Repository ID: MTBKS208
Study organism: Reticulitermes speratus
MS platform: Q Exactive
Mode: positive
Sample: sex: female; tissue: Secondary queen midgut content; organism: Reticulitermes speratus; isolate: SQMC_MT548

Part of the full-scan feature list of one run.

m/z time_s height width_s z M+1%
490.3179 155 6.9e4 16 - -
304.2717 155 6.7e4 42 - -
499.8276 155 5.5e4 20 - -
522.8445 155 5.3e4 5 - -
236.1726 155 3.9e4 8 - -
304.1976 155 3.6e4 28 - -
328.8919 155 3.2e4 28 - -
409.2037 155 2.6e4 12 - -
304.2815 155 2.6e4 12 - -
223.0965 157 1.1e5 44 1 20
401.2619 157 7.0e4 51 - -
285.2062 157 6.6e4 28 - -
613.1828 157 6.0e4 68 1 46
225.0320 157 4.0e4 8 - -
512.3309 157 3.1e4 18 - -
239.0477 157 2.9e4 8 - -
249.1847 157 2.9e4 47 - -
260.1951 157 2.4e4 33 - -
533.3409 159 7.8e4 80 - -
271.9165 159 7.5e4 10 - -
305.2153 159 7.0e4 55 - -
304.3035 159 6.0e4 18 - -
872.5429 159 5.0e4 18 - -
248.1605 159 3.1e4 29 - -
260.1719 159 3.1e4 20 - -
239.1278 159 2.7e4 20 - -
270.1196 159 2.6e4 15 - -
256.0015 159 2.5e4 19 - -
239.1641 159 2.5e4 31 - -
237.1848 162 9.9e4 94 1 20
238.0925 162 3.6e4 13 - -
251.2004 162 3.3e4 62 - -
474.1359 162 2.8e4 35 - -
226.0121 162 2.8e4 23 - -
244.1656 162 2.8e4 43 - -
817.4001 162 2.6e4 16 - -
284.1355 162 2.3e4 50 - -
242.0348 164 1.2e5 246 - -
272.1967 164 1.1e5 55 - -
287.2380 164 3.5e4 33 - -
303.1782 164 3.3e4 23 - -
236.1129 164 3.2e4 35 - -
257.1900 164 3.1e4 35 - -
235.6523 164 2.9e4 23 - -
231.1591 164 2.8e4 12 - -
288.2033 164 2.5e4 13 - -
392.8148 164 2.4e4 18 - -
423.2751 166 1.1e5 151 2 51
222.1700 166 5.5e4 48 - -
308.0906 166 4.2e4 41 - -
350.9465 166 3.8e4 28 - -
345.9314 166 3.2e4 35 - -
403.1909 166 3.0e4 19 - -
235.1903 166 2.6e4 66 - -
238.0499 166 2.2e4 18 - -
318.2275 168 6.6e4 31 - -
316.9410 168 4.3e4 18 - -
232.1404 168 3.7e4 30 - -
401.7637 168 3.1e4 47 - -
262.1507 168 2.8e4 24 - -
227.2004 168 2.3e4 25 - -
608.0892 170 7.5e4 90 - -
354.9320 170 4.6e4 56 - -
433.8416 170 3.1e4 24 - -
369.2495 170 2.9e4 38 - -
540.1609 170 2.8e4 23 - -
240.9301 170 2.7e4 29 - -
279.9819 170 2.6e4 47 - -
495.8339 170 2.5e4 16 - -
379.2489 172 6.2e4 75 - -
687.2020 172 2.4e4 21 - -
251.1642 172 2.4e4 27 - -
349.8919 172 2.2e4 27 - -
238.0636 173 5.0e4 33 - -
368.8849 173 4.4e4 25 - -
331.9737 173 4.4e4 30 - -
366.8647 173 4.0e4 28 - -
331.9155 173 3.8e4 50 - -
224.0117 173 3.4e4 25 - -
555.3538 173 3.2e4 48 - -
303.2172 173 2.7e4 65 - -
325.9203 173 2.3e4 14 - -
312.9429 175 1.3e5 10 - -
247.9432 175 1.3e5 16 - -
355.8763 175 1.1e5 8 - -
287.8884 175 9.2e4 8 - -
404.8161 175 9.1e4 6 - -
330.9155 175 8.0e4 10 - -
271.9164 175 7.9e4 10 - -
339.9038 175 6.9e4 12 - -
375.8625 175 6.0e4 8 - -
318.9435 175 4.8e4 8 - -
247.0376 175 4.7e4 23 - -
327.9191 175 4.2e4 14 - -
388.8436 175 4.0e4 8 - -
357.8768 175 3.9e4 10 - -
318.9079 175 2.8e4 50 - -
406.8165 175 2.5e4 8 - -
320.8683 178 3.1e4 23 - -
269.1749 178 2.8e4 21 - -
433.8783 178 2.3e4 10 - -
304.3080 180 7.4e4 22 - -
263.0819 180 2.8e4 39 - -
287.2749 180 2.4e4 20 - -
318.1532 182 3.5e4 23 - -
653.4153 182 3.1e4 89 - -
288.2033 182 2.6e4 20 - -
266.9380 184 2.9e4 7 - -
828.5174 184 2.5e4 35 - -
398.8321 185 2.3e4 30 - -
308.0129 187 4.2e4 79 - -
873.5458 187 3.0e4 21 - -
273.1850 187 2.5e4 139 - -
327.9535 188 2.8e4 48 - -
325.0434 188 2.7e4 10 - -
511.8298 190 1.1e5 94 - -
261.9589 190 6.2e4 12 - -
332.9591 192 1.2e5 8 - -
355.8761 192 7.9e4 8 - -
287.8885 192 7.7e4 10 - -
275.9382 192 7.4e4 13 - -
246.1521 192 6.0e4 11 - -
375.8627 192 5.4e4 6 - -
336.9092 192 4.8e4 28 - -
304.8944 192 4.3e4 67 - -
382.8378 192 3.2e4 11 - -
446.7927 192 3.0e4 18 - -
275.1711 192 2.6e4 66 - -
261.9172 192 2.4e4 28 - -
304.9274 192 2.3e4 39 - -
267.0088 192 2.2e4 67 - -
254.2114 194 4.3e4 15 - -
243.0838 194 3.9e4 15 - -
625.1158 194 3.5e4 81 - -
244.2271 194 2.3e4 10 - -
304.1920 196 5.7e4 42 - -
419.3157 196 4.7e4 22 - -
293.9614 196 4.5e4 67 - -
468.8059 196 3.5e4 29 - -
249.2060 196 3.3e4 13 - -
272.2217 196 2.3e4 13 - -
303.8845 198 3.0e4 67 - -
287.2380 198 2.6e4 14 - -
266.9379 198 2.5e4 9 - -
630.0712 200 3.1e4 75 - -
304.2923 200 2.4e4 13 - -
660.2746 200 2.3e4 9 - -
687.2019 202 2.5e4 24 - -
321.2464 203 5.6e4 82 - -
309.9481 203 2.7e4 21 - -
395.2768 203 2.6e4 66 - -
297.0825 203 2.3e4 63 - -
512.3306 205 4.7e4 42 - -
271.1692 208 3.6e4 7 - -
414.2695 208 2.9e4 163 - -
406.8170 208 2.8e4 61 - -
318.8871 208 2.4e4 12 - -
404.8168 210 4.1e4 8 - -
362.8785 210 3.6e4 33 - -
366.8648 210 3.5e4 28 - -
325.9209 210 2.6e4 8 - -
275.2005 210 2.5e4 9 - -
359.8906 212 2.9e4 47 - -
302.1964 212 2.2e4 11 - -
304.1909 214 4.5e4 80 - -
304.3024 214 4.4e4 36 - -
318.3001 214 3.6e4 8 - -
336.9551 214 2.4e4 12 - -
490.8177 216 2.5e4 33 - -
251.9391 216 2.3e4 89 - -
325.0432 220 3.8e4 16 - -
266.1229 220 2.6e4 112 - -
309.9481 220 2.4e4 12 - -
550.8752 220 2.2e4 27 - -
222.1125 222 4.1e4 34 - -
279.0994 222 3.4e4 9 - -
499.8281 222 2.3e4 13 - -
304.3105 224 3.6e4 22 - -
375.8623 224 2.7e4 10 - -
309.1641 224 2.5e4 22 - -
374.8647 224 2.5e4 21 - -
379.7507 224 2.3e4 23 - -
432.2383 226 2.8e4 9 - -
346.9385 226 2.6e4 18 - -
249.2061 226 2.5e4 29 - -
446.1207 226 2.5e4 35 - -
289.8892 226 2.3e4 56 - -
304.2986 227 2.9e4 20 - -
476.3067 227 2.8e4 71 - -
794.3256 227 2.8e4 51 - -
338.9072 227 2.5e4 47 - -
287.2375 227 2.4e4 28 - -
246.2427 229 6.1e4 10 - -
513.8432 229 2.4e4 32 - -
279.9819 229 2.2e4 55 - -
334.9596 231 4.8e4 36 - -
468.8049 231 2.8e4 27 - -
828.5172 232 2.3e4 48 - -
236.9766 234 2.9e4 51 - -
246.9462 234 2.5e4 80 - -
436.3424 234 2.3e4 9 - -
332.2794 236 5.2e4 27 - -
224.9562 238 7.0e4 404 - -
304.2627 238 5.4e4 31 - -
250.9558 238 4.4e4 306 - -
480.2344 238 3.8e4 10 - -
295.9566 239 6.3e4 122 - -
230.2477 239 2.3e4 14 - -
260.1938 241 2.6e4 14 - -
355.8763 243 5.8e4 11 - -
382.8383 243 2.6e4 43 - -
375.8629 245 4.1e4 14 - -
404.8164 245 3.3e4 7 - -
236.9073 245 2.2e4 28 - -
352.2515 247 4.7e4 9 - -
314.9435 248 4.0e4 105 - -
545.8693 248 2.4e4 41 - -
320.9442 248 2.3e4 46 - -
681.2533 248 2.2e4 14 - -
287.2004 255 2.8e4 20 - -
320.8682 255 2.7e4 72 - -
271.1692 257 3.4e4 9 - -
332.9108 259 2.9e4 42 - -
257.0995 259 2.6e4 27 - -
360.1917 259 2.5e4 57 - -
357.3000 261 2.8e4 25 - -
425.9144 263 2.5e4 23 - -
513.8432 264 3.2e4 48 - -
332.2793 266 5.7e4 29 - -
341.9244 268 2.3e4 52 - -
395.2766 268 2.2e4 9 - -
387.1930 270 1.0e5 9 1 32
404.2197 270 4.9e4 8 - -
341.9045 272 3.0e4 50 - -
687.2019 272 2.9e4 42 - -
309.9481 272 2.4e4 30 - -
335.9712 272 2.2e4 9 - -
265.0078 274 3.9e4 57 - -
304.2717 274 2.9e4 15 - -
230.2479 274 2.6e4 15 - -
343.2954 275 4.5e4 11 - -
359.8906 275 2.5e4 27 - -
404.8883 275 2.3e4 68 - -
474.1358 275 2.2e4 43 - -
271.9164 277 8.0e4 33 - -
355.8763 277 6.3e4 9 - -
404.8163 277 3.5e4 13 - -
873.5468 277 2.7e4 39 - -
439.8910 277 2.7e4 25 - -
361.9935 277 2.3e4 25 - -
358.9953 277 2.3e4 33 - -
366.8650 279 2.9e4 42 - -
540.1613 279 2.2e4 20 - -
290.9702 281 2.5e4 93 - -
327.9535 281 2.5e4 46 - -
288.9467 281 2.2e4 66 - -
316.2845 282 2.6e4 7 - -
305.2422 284 2.4e4 25 - -
490.8185 284 2.3e4 19 - -
324.2532 287 3.9e4 28 - -
308.0907 287 2.3e4 49 - -
386.2538 289 4.0e4 23 - -
279.0236 291 2.8e4 104 - -
564.3592 293 9.5e4 1852 - -
304.3033 293 2.3e4 32 - -
433.8784 293 2.3e4 42 - -
355.8763 295 8.4e4 7 - -
404.8161 295 5.5e4 7 - -
287.8886 295 5.2e4 7 - -
375.8628 295 4.4e4 11 - -
346.9387 295 2.9e4 12 - -
289.2164 295 2.8e4 26 - -
298.8774 295 2.8e4 16 - -
296.9710 297 2.2e4 68 - -
360.1918 298 2.5e4 108 - -
465.1447 300 2.5e4 51 - -
356.0758 303 2.3e4 26 - -
480.2344 305 4.4e4 9 - -
307.2266 306 3.4e4 17 - -
280.2481 306 3.0e4 15 - -
354.9144 306 2.7e4 20 - -
332.2794 309 7.1e4 49 - -
370.2950 310 4.4e4 8 - -
681.2534 312 2.4e4 71 - -
260.2582 312 2.2e4 10 - -
298.2739 314 3.7e4 7 - -
316.2845 315 7.0e4 10 - -
304.2627 315 4.4e4 26 - -
304.2716 315 3.1e4 42 - -
345.9317 315 2.7e4 172 - -
277.9388 317 2.3e4 156 - -
305.3027 319 5.8e4 8 - -
341.9045 322 2.5e4 85 - -
359.8905 324 2.6e4 103 - -
272.9377 324 2.5e4 47 - -
362.2049 324 2.4e4 25 - -
297.0826 324 2.3e4 35 - -
453.3689 326 4.2e4 9 - -
223.0637 326 3.5e4 11 - -
318.9437 326 2.7e4 42 - -
321.2057 326 2.3e4 12 - -
361.2009 328 5.4e4 32 - -
294.2064 328 4.5e4 9 - -
358.9953 328 2.7e4 35 - -
305.2423 328 2.7e4 22 - -
287.2007 329 5.0e4 11 - -
269.1899 329 3.0e4 9 - -
384.8377 329 2.5e4 12 - -
325.9204 331 3.2e4 26 - -
228.0556 331 2.4e4 37 - -
238.9524 331 2.3e4 47 - -
272.2584 333 5.4e4 10 - -
254.2477 333 3.9e4 9 - -
338.9072 333 2.5e4 87 - -
307.9767 334 5.2e4 297 - -
784.4902 336 2.3e4 25 - -
294.2427 338 7.2e4 17 - -
311.0132 338 5.6e4 389 - -
227.0162 338 3.9e4 111 - -
687.2020 338 2.5e4 14 - -
316.9403 340 2.2e4 119 - -
274.9390 344 5.4e4 404 - -
271.1152 344 2.4e4 41 - -
304.2336 345 4.3e4 48 - -
343.2843 347 2.4e4 101 - -
249.1848 353 3.0e4 30 - -
265.2161 355 1.1e5 9 - -
272.2584 355 5.7e4 9 - -
254.2478 355 4.9e4 11 - -
299.9142 359 2.3e4 11 - -
278.2478 363 9.2e4 11 1 27
311.1262 364 1.0e5 11 - -
457.2413 364 7.5e4 9 - -
327.1001 364 6.7e4 9 - -
481.2158 364 5.6e4 7 - -
444.1614 364 4.7e4 9 - -
446.1619 364 4.4e4 7 - -
430.0960 364 3.5e4 7 - -
267.1954 364 3.0e4 9 - -
379.7508 364 2.9e4 13 - -
565.3626 364 2.5e4 48 - -
352.1530 364 2.2e4 7 - -
325.9204 366 3.0e4 25 - -
328.9150 368 1.0e5 8 - -
324.2532 368 6.8e4 10 - -
287.8886 368 3.7e4 23 - -
332.9110 368 2.8e4 22 - -
320.8684 368 2.5e4 61 - -
289.8891 368 2.3e4 19 - -
289.2164 370 3.8e4 11 - -
307.2265 370 3.0e4 13 - -
304.2716 370 2.2e4 20 - -
304.2658 373 5.2e4 11 - -
480.2341 373 4.3e4 14 - -
687.2007 373 2.4e4 21 - -
243.0428 373 2.3e4 104 - -
294.2427 376 7.6e4 9 - -
269.2111 376 2.3e4 14 - -
401.7637 377 3.2e4 53 - -
408.3108 377 3.2e4 10 - -
291.9905 379 3.7e4 52 - -
249.9436 379 3.5e4 33 - -
311.9457 380 2.7e4 36 - -
794.3248 380 2.6e4 105 - -
293.9860 380 2.2e4 11 - -
309.9481 381 2.7e4 60 - -
272.9974 384 3.7e4 154 - -
325.0433 384 2.3e4 67 - -
284.9355 386 2.7e4 62 - -
239.1277 388 2.8e4 12 - -
274.2739 390 9.7e4 11 - -
304.2665 390 5.7e4 23 - -
917.5737 390 2.2e4 13 - -
284.2220 392 3.0e4 9 - -
352.3208 392 2.4e4 16 - -
459.1346 392 2.3e4 18 - -
322.0289 394 2.4e4 169 - -
278.2479 396 6.4e4 11 - -
323.2214 396 2.4e4 7 - -
280.2634 399 1.0e5 10 1 19
253.9875 399 2.3e4 63 - -
329.9185 400 3.0e4 25 - -
287.8886 400 2.6e4 30 - -
425.9147 400 2.5e4 6 - -
828.5165 402 2.9e4 127 - -
294.2427 404 6.2e4 11 - -
289.2162 404 4.0e4 17 - -
414.2697 404 2.5e4 260 - -
784.4901 405 2.4e4 17 - -
304.2665 413 5.0e4 10 - -
425.9144 416 3.0e4 38 - -
527.8592 416 2.6e4 18 - -
296.9709 419 2.5e4 141 - -
256.2634 421 2.2e4 44 - -
301.2163 422 3.4e4 11 - -
423.7767 426 4.9e4 15 - -
292.0282 428 2.7e4 66 - -
315.1415 428 2.3e4 52 - -
289.2162 430 5.2e4 15 - -
267.1720 431 2.2e4 9 - -
